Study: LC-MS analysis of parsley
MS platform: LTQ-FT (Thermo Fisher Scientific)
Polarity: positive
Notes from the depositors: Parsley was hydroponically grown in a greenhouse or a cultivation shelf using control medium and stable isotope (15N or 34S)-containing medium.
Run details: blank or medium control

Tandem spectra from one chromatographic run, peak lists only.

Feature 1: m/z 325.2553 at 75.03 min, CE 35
109.0251[3];
129.0143[2];
136.9788[2];
171.0757[2];
183.1512[2];
185.1329[2];
197.2430[3];
212.0775[3];
213.1265[3];
267.3100[4];
268.2108[27];
269.2454[100];
289.3109[3];
307.2974[30]

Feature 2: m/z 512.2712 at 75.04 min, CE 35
306.0981[22];
403.2853[25];
426.8317[23];
452.2025[28];
452.8909[40];
454.2449[25];
465.1381[31];
466.1827[22];
468.4769[40];
482.7903[46];
483.6633[32];
484.4317[26];
488.1760[27];
493.7201[100];
494.6967[64];
502.9260[65];
503.6718[45];
509.4676[25]

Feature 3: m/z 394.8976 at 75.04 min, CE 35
264.2172[3];
281.1299[3];
285.2915[2];
291.2388[2];
335.3017[3];
337.2395[2];
341.3745[3];
348.4254[3];
349.1997[3];
353.9608[4];
358.2956[2];
375.4010[3];
376.3399[22];
377.3868[100];
380.0597[3];
382.3584[3];
385.1985[2];
391.3100[2]

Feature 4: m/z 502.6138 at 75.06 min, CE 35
252.0646[17];
264.2654[35];
328.2650[24];
353.3504[34];
369.2270[24];
396.9758[26];
415.9917[45];
421.0358[21];
435.3578[30];
439.0033[22];
443.4218[17];
445.0565[16];
456.3672[34];
458.3804[19];
459.2934[24];
475.2625[18];
484.3517[100];
485.3473[95]

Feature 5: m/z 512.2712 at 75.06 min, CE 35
205.0177[27];
230.0966[19];
273.0138[13];
338.0780[14];
352.3801[19];
367.3542[14];
413.9017[18];
423.1990[30];
450.4294[18];
466.0159[26];
470.5681[28];
476.3161[15];
482.5695[16];
488.8831[55];
492.5712[12];
494.3884[100];
495.2170[28];
500.8972[14]

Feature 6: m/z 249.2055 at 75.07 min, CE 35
95.0386[4];
101.0151[7];
109.1285[2];
114.9640[38];
117.0363[15];
135.0566[4];
149.0906[3];
173.1287[100];
174.9335[8];
189.0743[5];
191.0078[9];
192.9565[4];
204.1481[2];
204.9614[5];
208.0649[11];
221.1936[2];
222.0794[2];
231.0417[22]

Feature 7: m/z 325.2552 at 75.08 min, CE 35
94.9855[2];
109.0367[3];
128.9629[2];
157.0614[2];
169.1124[3];
171.0576[3];
185.1986[2];
197.0351[2];
213.0755[2];
225.2010[2];
237.0886[2];
247.2107[9];
255.2625[2];
267.2583[4];
268.2401[28];
269.1925[100];
307.2131[29]

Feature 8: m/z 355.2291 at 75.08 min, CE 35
130.9383[2];
197.1351[3];
207.0529[2];
213.1776[2];
243.1356[2];
261.2143[3];
267.0219[6];
285.0354[4];
295.2760[2];
313.2032[3];
313.8667[33];
319.3569[5];
326.3795[6];
331.8486[4];
336.2621[17];
337.2472[100];
337.9590[2]

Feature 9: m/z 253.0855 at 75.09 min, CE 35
107.0148[2];
129.0154[14];
150.9492[100];
151.9818[5];
155.1422[2];
169.0377[2];
185.1616[3];
197.2248[3];
207.0801[3];
210.2323[3];
225.0521[10];
235.1820[6];
238.0957[16];
239.2215[3]

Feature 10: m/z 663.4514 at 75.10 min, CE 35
495.4283[5];
551.3513[56];
607.3756[100];
644.9225[4]

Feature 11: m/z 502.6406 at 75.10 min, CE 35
227.1211[24];
295.2550[35];
299.1804[27];
345.2385[34];
387.2481[23];
405.4558[31];
424.8709[27];
445.2774[22];
456.4084[49];
459.4923[22];
464.6713[30];
467.3409[20];
472.4647[20];
475.3218[30];
479.0147[47];
484.3581[100];
485.0495[81];
485.6749[56]

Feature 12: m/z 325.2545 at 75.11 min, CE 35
123.1255[3];
130.9798[2];
169.0325[2];
185.0749[2];
213.1422[3];
247.2894[7];
267.1401[2];
268.1965[33];
269.2578[100];
279.1071[2];
307.2830[29]

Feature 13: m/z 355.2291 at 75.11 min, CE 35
261.1682[2];
267.1596[3];
297.1255[2];
311.3083[2];
313.7309[35];
319.2839[3];
331.0110[4];
331.6607[5];
337.3035[100]

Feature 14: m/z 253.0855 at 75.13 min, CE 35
128.9613[11];
150.9798[100];
152.0828[10];
169.0200[2];
179.0562[3];
197.0767[10];
211.0395[4];
225.1107[11];
235.2002[8];
238.1322[20];
238.9881[6]

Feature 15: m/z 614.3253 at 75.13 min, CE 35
396.2686[23];
441.3508[34];
455.3762[54];
511.4514[23];
539.5845[69];
541.4914[31];
543.8231[43];
562.8110[37];
570.9901[40];
572.4698[43];
574.3731[73];
578.0561[36];
579.0409[34];
582.1113[32];
585.1880[24];
593.8865[24];
595.7411[100];
596.7010[55]

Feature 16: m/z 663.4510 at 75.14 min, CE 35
495.1863[5];
551.3404[56];
607.3460[100];
644.6304[2];
645.6282[4]

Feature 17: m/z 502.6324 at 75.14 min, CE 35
181.1243[8];
183.0478[7];
206.9849[13];
225.1090[8];
345.2508[12];
387.3354[11];
401.3074[8];
403.2242[8];
429.1711[8];
434.2597[7];
449.4306[12];
453.3112[10];
456.3503[8];
475.0117[11];
477.1508[11];
481.7327[16];
484.3641[100];
485.3733[61]

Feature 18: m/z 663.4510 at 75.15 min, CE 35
379.3167[3];
495.5394[7];
496.4164[6];
551.4324[48];
552.4554[46];
590.5030[4];
603.9133[3];
605.2375[3];
607.3676[96];
608.4775[100];
628.4146[3];
636.0186[3];
646.1675[18];
656.0972[3]

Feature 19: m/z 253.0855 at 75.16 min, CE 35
102.9022[2];
129.0523[6];
151.0332[100];
152.0169[11];
193.0745[2];
197.1431[7];
225.1036[7];
235.2867[6];
238.0654[19]

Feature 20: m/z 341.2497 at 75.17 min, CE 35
121.0744[3];
135.0588[4];
147.0811[3];
247.2694[7];
305.3181[3];
323.2491[100]

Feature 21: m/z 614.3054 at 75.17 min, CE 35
191.9992[29];
211.1116[30];
395.4402[48];
423.1420[25];
438.0159[37];
481.2843[41];
536.1325[23];
540.4745[34];
567.3091[34];
568.4151[44];
569.4329[60];
578.4424[28];
579.4479[28];
585.4968[34];
587.4337[50];
595.3759[100];
596.0594[30];
596.6758[72]

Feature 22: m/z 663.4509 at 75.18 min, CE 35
495.2538[8];
551.3065[45];
607.3167[100];
644.9893[3]

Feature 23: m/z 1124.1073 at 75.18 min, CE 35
873.5266[100];
891.3773[94];
991.2350[30];
992.2836[24];
1014.3525[49];
1082.7263[75];
1105.5474[32];
1108.0099[24]

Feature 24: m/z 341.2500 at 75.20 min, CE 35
109.0995[3];
121.0890[3];
135.1330[3];
149.0824[3];
305.2284[3];
323.2685[100]

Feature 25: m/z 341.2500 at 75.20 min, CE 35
247.2718[2];
307.3209[4];
325.3673[100]

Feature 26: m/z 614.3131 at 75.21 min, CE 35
323.3168[36];
351.3331[79];
405.4942[44];
442.5279[39];
476.3090[44];
515.5596[44];
525.5532[47];
542.7687[34];
553.4077[91];
556.4409[51];
569.1049[63];
569.9388[36];
571.8637[44];
578.4357[36];
586.3082[77];
595.4815[98];
596.3577[100];
597.3008[72]

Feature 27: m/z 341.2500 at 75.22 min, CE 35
109.1156[3];
121.1003[4];
135.1205[3];
146.9195[3];
149.1076[3];
159.1117[2];
175.1323[3];
203.2320[2];
217.1863[4];
293.1794[2];
306.2592[3];
323.3116[81];
324.2960[100]

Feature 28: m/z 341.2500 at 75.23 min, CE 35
109.1124[2];
121.1030[3];
135.0966[4];
161.0802[2];
247.2347[5];
305.2743[3];
323.2554[100]

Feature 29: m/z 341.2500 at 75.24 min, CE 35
307.3198[3];
325.3137[100]

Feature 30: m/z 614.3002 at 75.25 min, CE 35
197.1258[13];
252.9028[12];
349.1154[21];
381.2232[17];
395.4651[23];
411.4448[14];
425.2780[14];
453.2668[17];
523.3559[27];
553.9029[43];
557.5106[18];
586.0863[43];
589.6723[18];
593.3514[17];
595.5835[100];
596.2775[82];
597.1619[20];
604.9039[54]

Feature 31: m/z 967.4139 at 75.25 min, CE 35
418.2816[19];
680.5414[29];
697.0612[29];
727.2760[39];
814.7000[24];
846.1530[18];
850.3392[22];
873.9305[22];
879.6622[16];
887.1837[10];
897.1462[12];
902.4018[83];
903.2407[20];
913.4106[51];
922.0833[46];
929.1780[18];
949.2208[100];
950.0062[54]

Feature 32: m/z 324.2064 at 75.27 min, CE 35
212.1015[4];
268.1618[100]

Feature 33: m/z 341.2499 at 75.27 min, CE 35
307.2944[3];
325.1703[100]

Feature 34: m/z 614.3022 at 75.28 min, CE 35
309.2942[18];
340.8795[12];
434.9919[13];
456.4541[12];
486.9186[16];
515.2377[11];
517.6815[15];
533.2220[14];
540.0435[15];
554.0344[23];
555.5432[15];
567.2841[50];
568.3309[36];
570.2503[19];
577.4283[27];
593.2446[14];
595.1896[29];
596.0375[100]

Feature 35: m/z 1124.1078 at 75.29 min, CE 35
645.8364[16];
711.6188[76];
742.5945[59];
789.4421[39];
880.1124[29];
989.2020[21];
991.9586[100];
1014.2587[70];
1040.6628[22];
1079.2703[9];
1079.9080[42];
1104.3760[19]

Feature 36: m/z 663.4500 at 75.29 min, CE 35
377.3303[2];
387.2910[3];
437.1771[2];
495.2908[5];
496.4643[7];
522.6453[2];
551.3127[41];
552.3392[54];
607.3770[100];
608.3300[94];
618.7783[3];
628.4492[2];
635.6990[2];
642.5468[4];
645.7476[10];
646.6442[9];
647.6473[4]

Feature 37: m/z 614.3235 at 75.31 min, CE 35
267.0016[14];
281.0932[13];
353.3063[19];
357.0065[12];
417.3513[13];
460.2020[12];
513.7625[14];
561.3181[25];
568.2230[29];
569.1644[18];
573.9047[12];
577.7600[15];
583.1110[14];
583.7230[21];
584.6942[13];
591.5283[13];
595.8193[100];
596.5280[42]

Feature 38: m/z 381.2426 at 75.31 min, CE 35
293.1838[2];
340.0498[3];
346.4077[6];
363.2524[100];
364.3020[5]

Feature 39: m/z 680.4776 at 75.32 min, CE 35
271.9273[9];
285.1281[5];
322.2170[6];
427.8464[8];
453.4607[8];
455.7057[12];
470.5171[8];
521.4641[15];
526.3842[14];
605.7462[6];
633.8073[8];
638.2220[6];
639.1884[6];
653.5181[9];
662.1922[100];
663.3260[17];
671.0245[7];
678.6437[17]

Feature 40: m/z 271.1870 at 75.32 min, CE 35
76.9834[4];
122.9672[3];
128.9445[7];
143.0935[9];
155.0414[6];
157.0349[4];
165.1417[4];
169.0074[4];
183.1569[3];
193.0329[7];
197.1311[6];
224.9725[8];
235.0555[5];
236.7581[4];
238.9334[3];
242.9483[6];
253.1797[100];
262.1574[7]

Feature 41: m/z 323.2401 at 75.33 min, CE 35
121.0515[12];
134.9745[11];
144.9514[11];
148.9708[12];
169.0926[14];
183.0239[13];
205.0823[10];
209.0991[10];
245.2271[21];
247.2928[37];
265.1780[10];
267.2242[14];
268.2028[20];
277.1824[18];
282.0099[15];
287.2868[25];
300.0777[11];
305.2948[100]

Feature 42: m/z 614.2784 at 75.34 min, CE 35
385.3993[23];
396.2588[14];
397.8928[48];
407.0637[19];
416.1816[15];
426.2126[21];
443.1696[14];
446.8395[28];
539.3423[26];
553.3710[21];
556.3924[23];
577.5518[36];
591.0256[17];
595.9018[100];
596.9411[26];
600.1488[22];
604.9357[48];
605.6846[22]

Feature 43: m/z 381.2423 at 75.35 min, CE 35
293.1652[3];
321.3747[3];
363.3030[100];
364.2918[2]

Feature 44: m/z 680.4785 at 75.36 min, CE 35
356.3381[16];
391.9418[14];
436.4818[16];
457.7692[20];
465.1475[19];
566.2867[24];
617.2262[16];
618.6733[18];
619.7491[23];
634.2259[29];
635.6850[78];
637.4327[18];
638.6477[21];
652.0521[63];
657.2877[61];
659.1572[17];
661.9741[68];
662.7182[100]

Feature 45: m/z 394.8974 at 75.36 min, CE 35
164.8738[2];
295.2593[2];
306.3548[3];
309.2964[2];
312.2307[3];
321.2861[5];
335.2838[5];
337.2985[7];
348.4085[4];
370.3178[4];
376.2823[10];
377.2939[100];
385.3895[6];
386.0348[6]

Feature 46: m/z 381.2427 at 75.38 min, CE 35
293.3600[4];
321.2327[2];
335.1837[3];
346.4149[5];
362.6855[17];
363.3450[100];
364.3440[5];
371.9179[2]

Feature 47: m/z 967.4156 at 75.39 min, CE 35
341.1030[33];
531.2455[46];
593.5062[12];
821.0992[54];
824.6401[28];
832.7170[50];
837.4709[16];
878.5607[40];
893.5522[32];
912.5007[68];
917.4656[26];
949.9879[56];
950.7597[100]

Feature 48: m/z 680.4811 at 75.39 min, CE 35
302.8879[18];
337.1362[28];
458.2750[32];
506.2871[19];
535.6958[16];
554.6350[13];
564.1555[15];
581.9028[25];
592.4776[14];
605.0734[13];
620.5370[38];
633.5777[35];
644.0489[21];
651.8022[16];
661.8413[97];
662.6387[100];
663.4129[22];
670.9460[58]

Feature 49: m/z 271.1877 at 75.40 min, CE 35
97.0957[3];
109.0140[3];
122.9673[3];
128.9468[4];
142.9118[7];
147.1418[2];
155.0832[6];
157.1670[6];
169.0676[4];
171.0956[6];
172.9605[4];
193.2160[5];
197.1556[8];
211.1081[2];
229.0697[10];
230.0387[5];
235.1953[4];
253.1940[100]

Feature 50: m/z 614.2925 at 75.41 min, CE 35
215.1557[11];
226.9802[22];
353.3322[21];
378.1537[10];
385.2670[22];
397.9717[11];
426.5049[11];
439.4445[18];
478.8304[15];
519.1419[21];
554.3762[14];
558.2007[12];
567.7054[30];
568.6655[15];
591.3027[13];
595.5650[100];
596.4218[31];
605.2927[13]

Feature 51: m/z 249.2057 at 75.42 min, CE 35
100.8782[9];
109.1461[3];
114.9383[43];
116.9840[17];
132.9266[5];
148.8089[3];
159.1587[2];
173.0972[100];
174.9174[9];
191.1254[4];
193.1410[3];
203.0407[6];
207.0784[6];
208.0725[5];
213.1749[4];
227.9492[4];
229.0999[3];
231.0226[16]

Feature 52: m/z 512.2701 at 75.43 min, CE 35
343.3193[23];
375.7246[28];
411.2031[19];
413.0082[20];
419.3879[19];
437.2314[34];
454.0037[59];
463.2822[20];
464.0302[28];
465.4122[42];
470.8613[23];
471.8286[25];
477.4829[22];
486.9353[20];
493.1267[65];
494.3150[100];
495.3770[40];
503.7933[19]

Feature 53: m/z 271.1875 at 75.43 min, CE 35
76.9021[3];
128.8720[8];
137.0766[3];
143.0052[5];
154.9740[5];
157.0578[5];
165.1254[4];
171.0740[5];
181.0633[3];
183.1884[4];
193.0173[12];
211.1016[4];
225.1312[4];
227.1611[3];
229.2455[3];
229.9410[7];
242.9516[6];
253.2265[100]

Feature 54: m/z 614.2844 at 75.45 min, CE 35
367.3792[8];
451.4859[25];
493.9937[9];
499.9039[9];
514.6809[9];
518.0970[10];
553.2817[10];
556.1584[16];
557.3159[16];
560.4949[7];
561.5477[10];
568.4630[17];
578.4849[9];
585.3621[9];
591.2172[22];
596.0694[100];
596.7722[17];
605.7036[21]

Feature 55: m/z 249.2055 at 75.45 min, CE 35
81.0105[2];
95.0010[3];
100.9653[6];
112.9792[2];
114.9478[23];
117.0266[10];
135.1017[3];
151.0688[2];
172.9835[100];
175.0135[5];
187.1222[3];
189.1515[2];
191.1557[3];
193.1303[7];
208.1377[6];
221.2757[4];
225.9624[3];
231.0636[13]

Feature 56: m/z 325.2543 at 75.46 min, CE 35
109.0882[4];
156.9781[2];
213.2082[2];
225.0046[3];
247.2489[7];
267.2072[3];
268.2149[28];
269.1872[100];
279.1802[3];
283.9972[2];
289.2428[3];
307.2495[26]

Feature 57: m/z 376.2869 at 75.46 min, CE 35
283.3212[16];
290.0715[21];
302.1752[10];
311.3482[16];
313.1986[21];
322.2925[15];
323.2444[12];
327.3766[14];
333.0357[8];
335.0178[35];
339.3771[16];
341.2918[51];
344.9271[8];
348.3879[18];
349.1409[8];
357.9754[100];
358.8476[94];
367.2628[34]

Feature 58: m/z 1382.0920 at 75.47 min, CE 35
1014.1212[40];
1059.1266[29];
1335.7412[100];
1376.8879[83]

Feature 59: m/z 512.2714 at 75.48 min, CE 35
190.8314[13];
211.2306[15];
288.0054[19];
326.2748[18];
362.3434[18];
397.3231[13];
414.2640[13];
417.9537[16];
443.3719[14];
450.9446[18];
453.2090[30];
456.3911[16];
465.6612[69];
476.3609[21];
477.5033[14];
490.9833[19];
494.4302[100];
495.2818[24]

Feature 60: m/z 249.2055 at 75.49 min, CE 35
101.1099[7];
114.9257[25];
116.9803[11];
132.9496[2];
147.0496[2];
151.0007[3];
172.9714[100];
174.8276[7];
191.0529[4];
193.0535[4];
208.0173[7];
213.0095[3];
221.1841[5];
231.0821[13]

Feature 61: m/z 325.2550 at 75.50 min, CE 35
108.9879[2];
123.0746[3];
137.1255[2];
163.0851[2];
169.1035[3];
171.0844[3];
183.0652[3];
211.2060[2];
213.2088[3];
225.1666[3];
237.1474[3];
247.1621[11];
268.1653[30];
269.1928[100];
283.8389[2];
289.1081[2];
307.2701[32]

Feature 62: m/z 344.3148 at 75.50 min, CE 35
106.0392[3];
248.2832[3];
283.3539[94];
300.1720[2];
302.9857[2];
308.3524[3];
326.2296[100];
335.0469[2]

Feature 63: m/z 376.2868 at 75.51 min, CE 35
169.1178[22];
223.0513[11];
288.1856[14];
302.2104[19];
312.3763[19];
313.1006[16];
319.2195[17];
334.7690[47];
336.0918[12];
340.8644[27];
345.1119[25];
348.3568[11];
354.7602[22];
355.8689[17];
357.7428[94];
359.3312[100];
366.8584[13];
368.3905[13]

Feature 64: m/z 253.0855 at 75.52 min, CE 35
102.9037[6];
129.0360[11];
151.0481[100];
151.9977[9];
167.0804[5];
170.8988[2];
179.1004[2];
185.0622[4];
197.1747[7];
210.0912[2];
225.1510[6];
225.9949[3];
233.9153[2];
235.2099[11];
238.0323[17];
239.0761[2]

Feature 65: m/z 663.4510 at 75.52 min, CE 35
495.2804[5];
551.3598[45];
607.3895[100];
645.2545[4];
652.4285[2];
654.2057[3]

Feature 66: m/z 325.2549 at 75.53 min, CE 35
109.0648[2];
157.0002[3];
171.0722[3];
183.1145[2];
211.0989[3];
225.2112[2];
268.2825[30];
269.2088[100];
279.1610[3];
307.1833[30]

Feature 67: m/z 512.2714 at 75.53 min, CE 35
251.0207[8];
294.1536[16];
333.2495[9];
347.0680[21];
389.1848[8];
393.0667[9];
409.3146[12];
451.3486[9];
462.4968[9];
465.7829[23];
467.3832[13];
471.2981[44];
476.4936[12];
483.7261[12];
494.2116[100];
503.6091[93];
504.2665[15];
510.4037[17]

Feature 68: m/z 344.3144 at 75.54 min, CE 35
106.0615[5];
283.3420[87];
295.2823[3];
302.2108[3];
308.3421[5];
315.3794[2];
326.3024[100];
327.1914[3];
335.8709[3]

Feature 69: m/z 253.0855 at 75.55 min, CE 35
123.1087[2];
129.0892[14];
151.0417[100];
152.0387[10];
167.0531[4];
169.1080[3];
175.1305[2];
179.1091[6];
181.9747[3];
197.1160[2];
211.0390[3];
217.2329[5];
225.1953[12];
235.1431[8];
238.0086[15];
239.2022[4]

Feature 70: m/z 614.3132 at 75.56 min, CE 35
235.1248[13];
395.3777[19];
397.3591[26];
418.7567[21];
498.2170[14];
510.7800[21];
545.3300[13];
555.5329[15];
564.0693[13];
567.2943[16];
568.0648[37];
569.4808[16];
577.5287[15];
590.1241[23];
591.0228[13];
594.9808[13];
595.9494[100];
596.6221[40]

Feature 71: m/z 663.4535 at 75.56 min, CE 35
495.3658[5];
551.3655[53];
607.4310[100];
645.2479[3]

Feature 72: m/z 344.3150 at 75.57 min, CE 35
106.0196[4];
283.2842[77];
308.2188[3];
326.2841[100]

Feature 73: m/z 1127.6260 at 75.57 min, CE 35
644.9980[21];
784.5114[43];
874.6608[26];
948.6128[14];
1025.4021[40];
1029.8868[18];
1043.6738[19];
1057.3162[17];
1070.2568[73];
1072.9000[42];
1109.4252[100];
1111.6379[19];
1123.2429[36]

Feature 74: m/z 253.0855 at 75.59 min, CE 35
90.9649[2];
102.9484[5];
128.9232[12];
150.9571[100];
151.9765[7];
168.8873[2];
171.1244[5];
175.2265[3];
178.1973[3];
179.1678[3];
192.9998[3];
194.1795[2];
197.1553[4];
211.1321[2];
225.2532[9];
235.1288[7];
238.0696[18];
239.0964[4]
